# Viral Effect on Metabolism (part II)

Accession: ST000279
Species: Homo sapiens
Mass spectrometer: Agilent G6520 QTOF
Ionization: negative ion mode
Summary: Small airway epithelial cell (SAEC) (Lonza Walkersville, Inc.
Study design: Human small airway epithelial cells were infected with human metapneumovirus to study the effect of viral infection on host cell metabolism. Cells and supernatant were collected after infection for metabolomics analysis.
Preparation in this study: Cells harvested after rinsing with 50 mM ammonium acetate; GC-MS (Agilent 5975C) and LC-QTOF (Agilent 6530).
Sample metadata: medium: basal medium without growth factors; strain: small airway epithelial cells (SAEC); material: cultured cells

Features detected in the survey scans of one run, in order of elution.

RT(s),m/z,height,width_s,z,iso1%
1570,371.867,9.2e2,136,-,-
1571,196.907,1.4e3,20,-,-
1571,202.052,9.6e2,58,-,-
1573,370.867,2.7e3,184,-,-
1574,272.880,9.1e2,8,-,-
1575,271.029,2.1e3,93,-,-
1575,176.933,1.7e3,7,-,-
1575,116.999,1.1e3,26,-,-
1575,215.035,1.0e3,76,-,-
1576,167.023,9.5e2,22,-,-
1578,204.912,9.3e2,10,-,-
1579,176.930,2.4e3,130,-,-
1579,318.888,1.6e3,67,-,-
1579,297.032,9.5e2,14,-,-
1580,288.910,2.6e3,56,1,14
1580,255.026,1.0e3,6,-,-
1581,358.879,1.8e3,35,-,-
1582,364.889,1.4e3,106,-,-
1582,198.955,1.3e3,28,-,-
1582,196.992,1.2e3,7,-,-
1584,297.027,9.5e2,27,-,-
1585,257.924,2.7e3,302,-,-
1585,249.022,2.0e3,4,-,-
1585,175.959,9.2e2,8,-,-
1586,276.225,9.2e2,10,-,-
1587,255.022,1.1e3,7,-,-
1587,176.974,1.1e3,19,-,-
1589,214.914,2.5e3,213,-,-
1589,463.284,1.4e3,21,-,-
1590,380.902,1.2e3,11,-,-
1591,783.437,1.2e3,22,-,-
1591,781.471,1.1e3,56,1,47
1591,225.078,9.4e2,26,-,-
1592,293.891,2.4e3,165,-,-
1593,253.071,2.0e3,35,-,-
1594,168.965,1.6e3,32,-,-
1594,275.105,1.2e3,18,-,-
1595,116.996,1.4e3,9,-,-
1595,949.523,9.2e2,17,-,-
1597,286.048,1.4e3,22,-,-
1597,624.397,9.7e2,13,-,-
1597,487.278,9.1e2,12,-,-
1599,361.191,1.1e3,58,-,-
1599,287.044,9.6e2,69,-,-
1600,327.016,1.5e3,25,-,-
1600,275.109,1.4e3,7,-,-
1601,307.013,1.2e3,30,-,-
1601,341.028,9.9e2,13,-,-
1602,312.987,2.7e3,222,-,-
1602,445.293,1.4e3,10,-,-
1602,297.203,1.0e3,10,-,-
1602,621.358,9.8e2,17,-,-
1603,227.205,1.1e3,10,-,-
1603,268.156,1.0e3,26,-,-
1603,533.258,9.0e2,10,-,-
1604,137.936,2.0e3,149,-,-
1604,389.267,1.1e3,10,-,-
1604,627.364,1.1e3,51,-,-
1604,492.321,9.4e2,11,-,-
1605,391.250,2.8e3,40,-,-
1605,304.170,2.1e3,61,-,-
1605,755.456,1.8e3,37,-,-
1605,417.269,1.6e3,26,-,-
1605,262.077,1.3e3,12,-,-
1605,593.339,1.3e3,39,-,-
1606,117.000,1.4e3,85,-,-
1606,563.355,1.4e3,33,-,-
1606,584.333,1.2e3,15,-,-
1606,611.344,1.1e3,39,-,-
1606,263.102,1.1e3,15,-,-
1606,254.139,1.1e3,9,-,-
1606,601.345,1.1e3,15,-,-
1606,983.993,1.1e3,8,-,-
1606,457.282,1.1e3,11,-,-
1606,505.275,9.5e2,11,-,-
1606,485.268,9.4e2,24,-,-
1607,286.048,1.7e3,94,-,-
1607,451.311,1.6e3,34,-,-
1607,492.328,1.3e3,5,-,-
1607,773.469,1.2e3,37,-,-
1608,365.230,2.5e3,21,-,-
1608,477.329,2.1e3,41,-,-
1608,537.332,1.2e3,9,-,-
1608,438.965,1.1e3,12,-,-
1608,798.477,1.1e3,9,-,-
1608,291.215,9.2e2,29,-,-
1608,472.265,9.1e2,26,-,-
1609,423.276,2.3e3,36,-,-
1609,565.322,2.1e3,48,-,-
1609,236.179,1.7e3,21,-,-
1609,404.232,1.6e3,79,-,-
1609,271.079,1.5e3,25,-,-
1609,621.352,1.4e3,38,-,-
1609,495.286,1.4e3,26,-,-
1609,757.424,1.3e3,45,-,-
1609,515.272,1.1e3,17,-,-
1609,471.277,1.1e3,29,-,-
1609,359.200,1.0e3,38,-,-
1610,253.068,2.8e3,11,-,-
1610,475.302,2.4e3,44,-,-
